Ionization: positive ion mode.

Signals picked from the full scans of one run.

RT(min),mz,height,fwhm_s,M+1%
16.84,581.574,6.7e1,10,-
16.84,595.589,6.6e1,6,-
16.84,589.548,4.9e1,6,-
16.84,443.330,4.8e1,13,-
16.84,559.492,4.0e1,2,-
16.84,698.657,3.9e1,4,-
16.84,514.533,2.4e1,6,-
16.84,505.434,2.1e1,6,-
16.84,136.022,1.8e1,8,-
16.84,564.188,1.4e1,5,-
16.84,607.595,6.9e1,22,-
16.84,659.625,3.9e1,13,-
16.84,615.562,3.9e1,4,-
16.84,685.437,3.7e1,6,-
16.84,506.468,3.3e1,4,-
16.85,644.605,6.4e1,10,-
16.85,649.641,6.4e1,13,-
16.85,674.658,6.3e1,16,-
16.85,704.697,4.8e1,8,-
16.85,539.529,4.5e1,8,-
16.85,583.591,4.2e1,4,-
16.85,572.513,4.1e1,3,-
16.85,549.505,4.1e1,8,-
16.85,545.478,2.9e1,8,-
16.85,701.660,2.7e1,4,-
16.85,509.473,2.6e1,3,-
16.85,355.280,2.5e1,6,-
16.85,557.090,2.3e1,4,-
16.85,673.874,1.9e1,6,-
16.85,197.977,1.7e1,4,-
16.85,784.744,1.4e1,6,-
16.86,526.531,6.8e1,21,-
16.86,678.683,6.2e1,25,-
16.86,586.533,5.7e1,8,-
16.86,686.641,4.3e1,6,-
16.86,537.916,2.7e1,5,-
16.86,436.371,1.4e1,3,-
16.87,621.598,7.2e1,7,-
16.87,664.659,7.0e1,4,-
16.87,642.587,5.4e1,9,-
16.87,586.522,4.8e1,5,-
16.87,541.547,3.6e1,11,-
16.87,681.665,2.6e1,3,-
16.87,519.471,2.4e1,4,-
16.87,742.725,2.3e1,4,-
16.87,529.420,2.3e1,4,-
16.87,468.448,2.0e1,6,-
16.87,444.334,2.0e1,5,-
16.88,534.495,5.5e1,9,-
16.88,603.567,4.5e1,4,-
16.88,535.500,3.8e1,20,-
16.88,641.567,3.1e1,5,-
16.88,478.447,1.7e1,5,-
16.89,635.626,7.1e1,6,-
16.89,560.518,6.0e1,9,-
16.89,558.503,4.0e1,5,-
16.90,591.563,5.5e1,8,-
16.90,647.620,5.4e1,6,-
16.90,521.471,3.8e1,4,-
16.90,716.684,3.2e1,5,-
16.90,838.835,2.2e1,4,-
16.90,503.435,2.0e1,4,-
16.90,668.711,1.4e1,2,-
16.90,635.618,6.6e1,5,-
16.90,577.544,6.0e1,21,-
16.90,579.569,5.7e1,5,-
16.90,508.480,5.0e1,5,-
16.90,553.550,5.0e1,2,-
16.90,566.881,4.3e1,4,-
16.90,734.774,3.4e1,6,-
16.90,341.261,2.4e1,4,-
16.90,421.334,2.0e1,5,-
16.90,774.793,1.2e1,5,-
16.91,614.564,6.4e1,8,-
16.91,633.607,5.8e1,22,-
16.91,520.484,5.4e1,7,-
16.91,600.552,5.3e1,6,-
16.91,661.640,4.7e1,9,-
16.92,658.623,6.2e1,5,-
16.92,494.465,4.6e1,6,-
16.92,532.477,4.4e1,11,-
16.92,518.475,3.6e1,6,-
16.92,506.458,3.3e1,5,-
16.92,657.606,3.3e1,7,-
16.92,559.498,2.6e1,5,-
16.93,588.546,7.4e1,6,-
16.93,644.615,7.0e1,16,-
16.93,548.510,6.6e1,6,-
16.93,526.536,5.9e1,4,-
16.93,643.586,3.8e1,4,-
16.93,721.567,3.7e1,6,-
16.93,484.482,3.2e1,5,-
16.93,703.681,2.9e1,11,-
16.93,504.446,2.5e1,4,-
16.93,304.974,1.8e1,4,-
16.94,609.619,5.9e1,5,-
16.94,510.496,5.8e1,4,-
16.94,553.536,5.6e1,3,-
16.94,537.526,4.6e1,4,-
16.94,469.921,4.0e1,5,-
16.94,487.368,3.8e1,3,-
16.94,555.560,3.6e1,5,-
16.94,802.788,2.7e1,9,-
16.94,746.778,1.6e1,4,-
16.94,327.250,1.4e1,5,-
16.95,660.632,7.0e1,8,-
16.95,674.647,6.2e1,5,-
16.95,688.667,6.1e1,25,-
16.95,704.684,4.4e1,6,-
16.95,629.578,4.4e1,7,-
16.95,523.506,4.0e1,6,-
16.95,714.687,3.6e1,15,-
16.95,401.944,2.6e1,5,-
16.95,722.759,2.4e1,2,-
16.95,719.717,1.7e1,6,-
16.95,652.673,5.6e1,3,-
16.95,549.515,4.9e1,4,-
16.95,611.619,4.3e1,11,-
16.95,705.699,3.1e1,6,-
16.95,519.460,2.6e1,4,-
16.95,707.707,2.4e1,4,-
16.95,476.408,2.3e1,4,-
16.95,186.152,1.9e1,4,-
16.95,906.817,1.8e1,5,-
16.95,102.131,1.3e1,3,-
16.96,619.578,6.7e1,5,-
16.96,670.629,4.5e1,5,-
16.96,470.468,2.4e1,7,-
16.96,149.931,1.8e1,7,-
16.97,574.533,6.3e1,7,-
16.97,572.510,5.0e1,7,-
16.97,686.665,4.9e1,6,-
16.97,665.670,3.8e1,4,-
16.97,598.619,3.7e1,4,-
16.97,537.902,2.9e1,8,-
16.97,544.470,2.8e1,6,-
16.97,514.532,2.5e1,4,-
16.97,667.572,1.5e1,5,-
16.98,548.521,6.3e1,2,-
16.98,589.534,5.4e1,6,-
16.98,563.530,4.8e1,4,-
16.98,573.497,4.6e1,6,-
16.98,499.515,1.8e1,6,-
16.98,687.446,1.3e1,5,-
16.99,571.486,2.8e1,5,-
16.99,530.463,2.4e1,9,-
17.00,698.660,6.2e1,5,-
17.00,498.909,3.8e1,3,-
17.00,605.892,3.4e1,5,-
17.00,530.846,1.7e1,5,-
17.01,697.653,7.0e1,4,-
17.01,226.186,6.0e1,4,-
17.01,284.183,5.8e1,3,-
17.01,303.305,5.0e1,4,-
17.01,535.497,3.8e1,4,-
17.01,612.533,3.0e1,5,-
17.01,599.510,2.5e1,4,-
17.01,102.088,2.4e1,7,-
17.02,673.643,3.3e1,9,-
17.02,523.492,3.0e1,3,-
17.02,340.169,2.4e1,4,-
17.03,586.520,5.9e1,5,-
17.03,518.460,4.6e1,3,-
17.03,663.663,4.2e1,3,-
17.04,689.666,5.3e1,5,-
17.04,716.696,4.7e1,9,-
17.04,543.452,2.3e1,9,-
17.05,601.543,6.0e1,21,-
17.05,700.662,6.0e1,3,-
17.05,492.455,3.7e1,8,-
17.05,401.289,1.6e1,6,-
17.06,581.568,6.9e1,4,-
17.06,583.592,6.7e1,9,-
17.06,573.507,5.3e1,5,-
17.06,629.571,4.9e1,12,-
17.06,655.598,3.9e1,2,-
17.06,699.658,3.4e1,4,-
17.06,744.747,3.2e1,3,-
17.06,667.687,2.7e1,4,-
17.06,658.628,7.3e1,5,-
17.06,690.679,7.2e1,5,-
17.06,522.496,6.4e1,4,-
17.06,546.499,6.2e1,6,-
17.06,686.653,6.1e1,8,-
17.06,684.628,5.1e1,6,-
17.06,542.564,4.9e1,4,-
17.06,547.488,4.2e1,9,-
17.06,701.679,2.4e1,5,-
17.06,313.232,2.1e1,8,-
17.06,136.022,1.9e1,4,-
17.06,197.977,1.8e1,3,-
17.06,477.406,1.5e1,4,-
17.07,572.518,5.3e1,3,-
17.07,518.477,4.1e1,4,-
17.07,411.340,3.1e1,7,-
17.07,464.407,2.7e1,8,-
17.07,102.091,2.5e1,5,-
17.08,619.596,6.9e1,5,-
17.08,702.681,5.4e1,8,-
17.08,575.527,5.3e1,8,-
